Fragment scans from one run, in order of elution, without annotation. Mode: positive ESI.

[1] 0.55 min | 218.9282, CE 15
**++++, >50%** 108.9612
**+++, 20-50%** 110.9576	126.9726	137.9412	138.9700	139.9730	182.9619	184.9602
**++, 5-20%** 109.9616	157.9388	158.9167	162.9593	168.9274	200.9745

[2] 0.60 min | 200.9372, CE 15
**++++, >50%** 130.1216

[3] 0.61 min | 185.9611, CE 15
**++++, >50%** 130.0833	144.1389
**+++, 20-50%** 122.9540	130.0883	144.9996
**++, 5-20%** 100.9362

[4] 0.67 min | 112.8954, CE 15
**++++, >50%** 112.0482

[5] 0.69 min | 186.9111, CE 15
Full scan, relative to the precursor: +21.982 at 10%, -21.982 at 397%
**++++, >50%** 126.0939	142.0867	151.0874

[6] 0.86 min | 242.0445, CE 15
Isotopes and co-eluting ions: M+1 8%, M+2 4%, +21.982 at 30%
**++++, >50%** 139.0238
**++, 5-20%** 108.0669	110.0710	121.0511	136.0992	152.0320	153.1217	155.9495	164.0333	181.1340	196.0918	201.0075	201.9573	218.9675

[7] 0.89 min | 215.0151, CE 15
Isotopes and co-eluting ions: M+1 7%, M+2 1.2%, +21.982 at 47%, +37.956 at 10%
**++++, >50%** 100.0225	111.0512	118.9222	136.9301	136.9804	138.1105	139.0049
**+++, 20-50%** 113.0689	115.0854	130.0636	146.0555	158.0788	199.0499	215.0188

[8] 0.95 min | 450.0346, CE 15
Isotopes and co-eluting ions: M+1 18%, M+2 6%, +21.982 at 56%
**++++, >50%** 154.9675	154.9743
**+++, 20-50%** 112.9578	122.0238	124.0067	128.9686	186.9938	196.0096	233.0315	294.7527
**++, 5-20%** 115.9616	214.0269	277.0688	372.0356

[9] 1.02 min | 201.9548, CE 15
**++++, >50%** 104.0471	112.0099	120.9532	127.1686	128.9668	130.0638	132.0540	136.0731	136.9302	173.0613
**+++, 20-50%** 117.0566	131.0600	141.0529	155.1006

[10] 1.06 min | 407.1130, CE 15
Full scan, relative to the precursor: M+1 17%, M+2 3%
**++++, >50%** 231.0838
**+++, 20-50%** 407.1140
**++, 5-20%** 114.9551	129.9814	155.9497	167.0894	175.9551	187.0274	190.9603	199.0196	207.8091	217.0396	234.0779	261.1222

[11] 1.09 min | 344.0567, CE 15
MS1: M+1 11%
**++++, >50%** 136.9317	152.0321	167.9939	168.1000	211.1308	308.3492
**+++, 20-50%** 115.0127	118.9216	124.0068	150.0900	179.0247	196.9519	214.0193	215.0159

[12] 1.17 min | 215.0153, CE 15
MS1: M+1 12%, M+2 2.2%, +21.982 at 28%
**++++, >50%** 118.9228	126.0226	136.9302	137.0040	153.9564
**+++, 20-50%** 108.0409	110.9727	113.9627	124.9319	131.0587	136.0735	156.9766	157.0690	182.9955

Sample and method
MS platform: Waters SYNAPT G2-S
